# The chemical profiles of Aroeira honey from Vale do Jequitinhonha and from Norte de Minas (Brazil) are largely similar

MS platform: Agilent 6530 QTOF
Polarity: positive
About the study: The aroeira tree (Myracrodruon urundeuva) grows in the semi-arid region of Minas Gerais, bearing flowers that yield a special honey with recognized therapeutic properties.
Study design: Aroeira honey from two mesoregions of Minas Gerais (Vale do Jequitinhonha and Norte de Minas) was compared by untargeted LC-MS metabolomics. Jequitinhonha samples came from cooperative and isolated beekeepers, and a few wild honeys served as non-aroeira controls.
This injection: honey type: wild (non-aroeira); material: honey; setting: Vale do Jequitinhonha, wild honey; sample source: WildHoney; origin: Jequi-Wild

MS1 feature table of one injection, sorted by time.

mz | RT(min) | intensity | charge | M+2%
371.167 | 11.26 | 3.5e3 | 1 | -
409.143 | 11.26 | 1.3e3 | - | -
125.098 | 11.26 | 1.0e3 | - | -
294.075 | 11.27 | 1.7e3 | - | -
160.991 | 11.27 | 1.6e3 | - | -
348.085 | 11.27 | 1.2e3 | - | -
223.094 | 11.27 | 9.6e2 | - | -
225.149 | 11.27 | 3.8e3 | 1 | -
201.125 | 11.27 | 1.6e3 | - | -
245.082 | 11.27 | 1.5e3 | - | -
105.033 | 11.27 | 1.2e3 | - | -
409.174 | 11.27 | 1.0e3 | - | -
138.101 | 11.27 | 9.8e2 | - | -
393.190 | 11.28 | 1.9e3 | - | -
239.126 | 11.28 | 1.9e3 | - | -
169.086 | 11.28 | 1.4e3 | - | -
198.125 | 11.28 | 1.3e3 | - | -
330.175 | 11.28 | 1.1e3 | - | -
335.140 | 11.28 | 1.0e3 | - | -
134.894 | 11.28 | 9.5e2 | - | -
128.952 | 11.29 | 1.7e3 | - | -
265.024 | 11.29 | 1.5e3 | - | -
243.120 | 11.29 | 1.5e3 | - | -
207.138 | 11.29 | 1.5e3 | - | -
251.124 | 11.29 | 1.2e3 | - | -
107.049 | 11.29 | 1.1e3 | - | -
477.824 | 11.30 | 1.1e3 | - | -
297.239 | 11.31 | 1.7e3 | - | -
195.099 | 11.31 | 1.6e3 | - | -
123.117 | 11.31 | 1.4e3 | - | -
331.106 | 11.31 | 1.1e3 | - | -
165.128 | 11.32 | 3.4e3 | - | -
211.065 | 11.32 | 2.1e3 | - | -
441.800 | 11.32 | 1.0e3 | - | -
317.153 | 11.32 | 9.7e2 | - | -
211.132 | 11.32 | 1.2e3 | - | -
299.108 | 11.32 | 1.2e3 | - | -
205.121 | 11.32 | 1.2e3 | - | -
417.205 | 11.32 | 1.0e3 | - | -
289.130 | 11.33 | 1.2e3 | - | -
110.069 | 11.33 | 1.2e3 | - | -
261.132 | 11.34 | 1.5e3 | - | -
277.070 | 11.34 | 1.2e3 | - | -
277.097 | 11.34 | 1.1e3 | - | -
446.798 | 11.34 | 1.1e3 | - | -
249.107 | 11.34 | 1.1e3 | - | -
116.932 | 11.34 | 1.1e3 | - | -
215.128 | 11.34 | 9.8e2 | - | -
267.118 | 11.35 | 3.2e3 | - | -
391.173 | 11.35 | 3.0e3 | - | -
271.153 | 11.35 | 2.1e3 | - | -
167.034 | 11.35 | 1.4e3 | - | -
370.177 | 11.36 | 1.2e3 | - | -
204.065 | 11.36 | 1.2e3 | - | -
362.192 | 11.37 | 3.4e3 | 2 | -
701.394 | 11.37 | 1.5e3 | 1 | -
126.949 | 11.37 | 1.2e3 | - | -
299.163 | 11.37 | 9.8e2 | - | -
329.165 | 11.38 | 2.6e3 | 1 | -
283.092 | 11.38 | 1.3e3 | - | -
316.189 | 11.38 | 1.1e3 | - | -
391.284 | 11.39 | 1.8e3 | - | -
347.172 | 11.39 | 1.7e3 | - | -
123.081 | 11.39 | 1.7e3 | - | -
198.128 | 11.39 | 1.7e3 | - | -
315.159 | 11.39 | 1.5e3 | - | -
141.092 | 11.39 | 1.5e3 | - | -
279.160 | 11.39 | 1.3e3 | - | -
239.088 | 11.39 | 1.3e3 | - | -
350.098 | 11.39 | 1.1e3 | - | -
329.171 | 11.40 | 2.2e3 | - | -
135.117 | 11.40 | 1.6e3 | - | -
403.131 | 11.40 | 1.6e3 | - | -
409.149 | 11.40 | 1.2e3 | - | -
251.024 | 11.40 | 1.0e3 | - | -
159.085 | 11.41 | 1.7e3 | - | -
109.074 | 11.41 | 1.6e3 | - | -
254.083 | 11.41 | 1.2e3 | - | -
409.142 | 11.41 | 1.1e3 | - | -
150.124 | 11.41 | 1.0e3 | - | -
597.309 | 11.42 | 2.9e3 | - | -
255.118 | 11.42 | 2.5e3 | - | -
205.018 | 11.42 | 2.3e3 | - | -
247.129 | 11.42 | 2.0e3 | - | -
417.206 | 11.42 | 1.2e3 | - | -
162.056 | 11.42 | 1.0e3 | - | -
161.060 | 11.43 | 2.1e3 | - | -
255.091 | 11.43 | 1.6e3 | - | -
239.091 | 11.43 | 1.5e3 | - | -
141.959 | 11.43 | 1.3e3 | - | -
133.101 | 11.43 | 1.0e3 | - | -
349.175 | 11.43 | 1.3e3 | - | -
130.066 | 11.44 | 1.6e3 | - | -
488.270 | 11.44 | 1.6e3 | - | -
150.128 | 11.44 | 1.4e3 | - | -
162.112 | 11.44 | 1.2e3 | - | -
112.957 | 11.44 | 1.2e3 | - | -
267.109 | 11.45 | 3.0e3 | - | -
369.061 | 11.46 | 1.8e3 | - | -
109.077 | 11.46 | 1.7e3 | - | -
